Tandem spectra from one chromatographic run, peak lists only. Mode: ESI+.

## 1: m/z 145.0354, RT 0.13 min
138.9917; 1 | 135.0079; 1 | 127.0394; 2 | 122.0194; 53 | 121.9664; 12 | 120.9810; 10 | 118.9676; 1 | 116.9723; 2 | 104.0089; 1 | 103.9558; 1 | 102.9704; 23 | 100.1121; 2 | 99.0441; 6 | 98.0968; 2 | 98.0602; 1 | 97.0078; 4 | 85.9633; 2 | 84.9599; 100 | 71.0495; 1 | 62.9296; 2 | 56.9653; 3

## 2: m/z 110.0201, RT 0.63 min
97.0096; 3 | 96.0094; 11 | 90.9477; 2 | 88.0232; 4 | 88.0043; 4 | 87.0042; 100 | 86.0065; 4 | 79.0181; 6 | 77.9989; 6 | 72.9374; 3 | 70.0129; 1 | 56.9653; 3

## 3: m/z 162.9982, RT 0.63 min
143.9965; 1 | 140.9818; 5 | 140.0302; 3 | 139.9823; 100 | 138.9861; 3 | 135.0076; 1 | 120.9812; 3 | 120.0446; 1 | 117.9660; 1 | 116.9662; 47 | 116.0705; 1 | 115.9704; 1 | 103.0392; 3 | 102.9704; 6 | 98.9556; 5 | 84.9599; 25 | 84.0445; 3 | 80.9453; 17 | 60.0814; 3

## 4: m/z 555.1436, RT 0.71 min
408.0910; 7 | 325.6563; 5 | 308.0907; 10 | 302.6938; 6 | 249.0630; 8 | 248.0586; 100 | 242.2243; 6 | 233.0587; 7 | 231.0435; 6 | 198.1343; 6 | 179.0488; 22 | 162.0220; 11 | 139.1037; 5 | 123.9409; 5 | 120.1049; 5 | 90.0482; 4 | 76.0218; 9

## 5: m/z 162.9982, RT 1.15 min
146.0600; 2 | 143.9969; 2 | 140.9821; 4 | 140.0303; 3 | 139.9822; 100 | 138.9856; 5 | 135.0075; 2 | 120.9808; 3 | 117.9661; 1 | 116.9662; 42 | 115.9701; 1 | 102.9704; 6 | 98.9558; 4 | 84.9598; 23 | 80.9452; 16 | 75.0265; 5 | 61.0111; 4

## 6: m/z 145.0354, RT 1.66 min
138.9917; 1 | 127.0392; 1 | 125.9866; 1 | 122.0194; 58 | 121.9663; 19 | 120.9810; 11 | 103.9557; 2 | 102.9704; 23 | 100.1122; 1 | 99.0442; 7 | 98.0601; 1 | 97.0078; 4 | 85.9632; 2 | 84.9599; 100 | 72.0812; 2 | 71.0495; 2 | 62.9295; 3 | 56.9653; 4

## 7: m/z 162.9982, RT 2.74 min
143.9965; 2 | 140.9827; 5 | 140.0297; 9 | 139.9822; 100 | 138.9865; 5 | 120.9807; 1 | 117.9661; 1 | 116.9662; 44 | 115.9698; 1 | 102.9703; 6 | 100.0242; 1 | 98.9558; 4 | 84.9598; 23 | 84.0448; 2 | 80.9453; 14 | 56.9654; 1

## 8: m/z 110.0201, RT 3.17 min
97.0095; 2 | 96.0093; 12 | 90.9477; 2 | 88.0232; 4 | 88.0042; 3 | 87.0042; 100 | 86.0065; 4 | 79.0181; 6 | 77.9989; 6 | 72.9374; 3 | 56.9653; 4

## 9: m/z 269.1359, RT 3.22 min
269.1357; 100 | 263.0798; 11 | 246.0723; 5 | 245.0690; 22 | 227.0592; 6 | 151.0077; 3 | 86.0964; 4 | 55.9787; 3

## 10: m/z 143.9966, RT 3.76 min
143.9968; 1 | 122.0192; 18 | 121.9662; 16 | 120.9809; 6 | 120.0236; 5 | 103.9556; 2 | 102.9702; 14 | 99.0440; 1 | 98.0966; 1 | 98.0600; 1 | 97.0284; 3 | 97.0077; 2 | 91.0276; 1 | 88.0232; 60 | 84.9598; 55 | 81.0143; 2 | 80.0160; 1 | 79.0181; 100 | 70.0128; 11 | 62.9294; 3 | 56.9653; 9

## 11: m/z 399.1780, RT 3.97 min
399.1784; 100 | 366.0035; 2 | 343.0329; 2 | 163.8725; 2 | 147.0662; 4 | 129.0555; 2 | 111.0442; 4 | 105.9563; 2 | 88.0922; 2 | 71.0859; 4 | 54.9268; 2

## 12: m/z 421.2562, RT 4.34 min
421.2568; 100 | 403.2480; 22 | 356.0908; 3 | 269.0843; 3 | 117.9140; 3 | 64.9433; 3

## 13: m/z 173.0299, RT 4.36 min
173.0304; 2 | 150.0143; 100 | 149.9411; 2 | 148.9773; 16 | 132.0038; 19 | 130.9665; 8 | 130.0393; 2 | 125.9611; 5 | 122.0193; 66 | 109.1014; 2 | 107.9506; 2 | 100.1124; 1 | 99.0031; 10 | 89.9401; 2 | 86.0965; 5 | 72.0811; 1 | 67.0546; 1

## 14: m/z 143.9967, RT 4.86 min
122.0193; 8 | 121.9662; 18 | 120.9809; 3 | 120.0240; 1 | 103.9557; 2 | 102.9703; 5 | 98.0965; 1 | 97.0284; 2 | 91.0280; 1 | 88.0232; 59 | 85.0180; 1 | 84.9598; 20 | 81.0143; 1 | 80.0161; 1 | 79.0181; 100 | 70.0129; 14 | 62.9295; 3 | 56.9653; 9

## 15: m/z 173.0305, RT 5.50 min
173.0313; 1 | 150.0143; 100 | 149.9403; 8 | 148.9772; 17 | 142.1453; 1 | 132.0035; 19 | 130.9665; 7 | 130.0394; 5 | 128.1437; 1 | 125.9615; 4 | 122.0193; 63 | 107.9501; 2 | 104.0088; 1 | 100.1124; 5 | 99.0035; 10 | 90.9031; 2 | 89.9403; 1 | 88.9531; 1 | 86.0966; 5 | 80.9930; 1 | 72.0811; 2

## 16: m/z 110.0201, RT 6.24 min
97.0096; 4 | 96.0094; 12 | 90.9478; 2 | 88.0232; 1 | 88.0043; 6 | 87.0042; 100 | 86.0066; 4 | 79.0181; 2 | 77.9990; 6 | 72.9375; 3 | 56.9653; 1

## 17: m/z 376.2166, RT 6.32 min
358.2047; 3 | 353.2011; 18 | 336.1917; 4 | 335.1895; 100 | 317.1786; 38 | 259.2717; 3 | 179.1047; 3 | 112.9352; 2 | 90.9768; 3 | 72.9270; 2 | 69.0315; 2 | 53.9061; 2 | 50.9311; 2

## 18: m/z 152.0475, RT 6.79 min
152.0474; 65 | 138.9801; 11 | 134.0717; 2 | 133.9747; 14 | 130.0172; 2 | 129.0210; 3 | 128.0194; 12 | 117.9596; 2 | 115.9642; 24 | 113.9640; 7 | 111.9685; 3 | 111.0205; 13 | 110.0715; 4 | 107.0602; 2 | 106.0150; 3 | 105.0036; 3 | 100.0244; 8 | 100.0143; 18 | 98.0072; 11 | 97.0097; 63 | 89.0021; 16 | 88.0233; 16 | 88.0044; 100 | 87.0042; 15 | 79.0182; 3 | 78.9994; 3 | 59.0736; 18 | 58.0656; 9

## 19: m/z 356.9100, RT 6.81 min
288.9214; 17 | 263.0020; 2 | 220.9347; 58 | 90.9767; 100

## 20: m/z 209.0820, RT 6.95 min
209.0828; 11 | 167.0127; 2 | 162.0074; 3 | 149.0601; 3 | 145.0003; 2 | 143.9969; 32 | 125.9863; 12 | 120.9809; 9 | 117.9595; 3 | 102.9702; 20 | 84.9598; 100

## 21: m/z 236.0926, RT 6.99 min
236.0934; 100 | 197.9244; 6 | 172.9778; 14

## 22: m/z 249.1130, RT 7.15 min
249.1140; 100 | 104.0868; 7 | 90.9766; 12

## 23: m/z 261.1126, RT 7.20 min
261.1129; 16 | 196.7826; 3 | 90.9767; 100 | 80.9479; 3

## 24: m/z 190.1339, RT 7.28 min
190.1336; 100 | 173.0828; 10 | 172.0882; 11 | 162.1029; 12 | 149.1076; 8 | 149.0819; 16 | 149.0710; 8 | 146.0706; 9 | 123.9722; 9 | 114.8838; 8

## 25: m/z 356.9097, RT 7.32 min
288.9214; 18 | 266.1443; 2 | 220.9346; 58 | 212.0149; 2 | 187.9583; 2 | 90.9767; 100 | 80.9481; 2 | 64.0558; 2

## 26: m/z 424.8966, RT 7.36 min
363.2883; 3 | 288.9210; 34 | 220.9346; 63 | 191.7692; 3 | 158.9635; 4 | 90.9767; 100 | 74.9877; 2 | 50.0648; 2

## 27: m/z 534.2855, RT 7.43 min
369.1730; 2 | 360.0352; 1 | 262.9226; 2 | 250.1163; 2 | 249.1120; 11 | 239.9714; 1 | 167.0868; 2 | 143.0859; 1 | 121.0647; 2 | 120.0525; 1 | 119.0492; 16 | 111.0441; 1 | 106.0734; 7 | 105.0700; 100 | 83.0494; 4 | 69.0339; 2 | 64.9779; 1

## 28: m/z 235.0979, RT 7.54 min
235.0983; 100 | 230.2320; 3 | 170.9580; 13 | 152.9474; 5 | 147.1693; 3 | 118.9312; 2

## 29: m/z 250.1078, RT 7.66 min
250.1092; 100 | 182.8952; 15 | 69.0930; 3 | 67.0589; 3 | 62.9787; 3 | 55.0411; 3

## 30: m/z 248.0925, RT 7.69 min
248.0934; 100 | 125.0905; 7 | 124.0870; 99 | 107.9668; 34 | 102.0256; 7 | 87.8671; 6

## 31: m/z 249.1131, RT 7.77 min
249.1140; 100 | 154.0427; 6 | 90.9966; 6 | 68.9185; 7 | 59.0272; 5

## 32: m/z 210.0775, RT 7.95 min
210.0780; 100 | 192.1017; 8 | 183.0916; 5 | 150.0634; 6 | 143.9975; 5 | 84.9598; 16

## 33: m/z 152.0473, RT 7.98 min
152.0474; 43 | 138.9804; 10 | 135.9703; 2 | 135.9606; 1 | 134.0969; 1 | 134.0718; 2 | 133.9749; 18 | 128.0199; 1 | 124.0869; 2 | 117.9596; 6 | 116.9729; 1 | 115.9643; 20 | 113.9639; 1 | 112.0180; 1 | 111.0550; 2 | 111.0203; 26 | 109.0194; 2 | 106.0149; 6 | 105.0702; 1 | 100.0144; 18 | 98.0075; 11 | 97.0097; 74 | 89.0020; 10 | 88.0044; 100 | 87.0043; 5 | 78.9992; 5 | 59.0735; 13 | 58.0657; 7

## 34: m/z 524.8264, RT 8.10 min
425.8596; 7 | 341.2041; 7 | 320.8648; 34 | 285.7458; 9 | 270.2293; 8 | 252.8764; 52 | 184.8892; 100 | 90.9769; 11 | 78.0135; 6

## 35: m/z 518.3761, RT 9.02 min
473.3184; 40 | 463.9793; 4 | 417.2557; 45 | 362.1969; 6 | 361.1932; 100 | 306.1331; 4 | 305.1302; 36 | 249.0666; 7
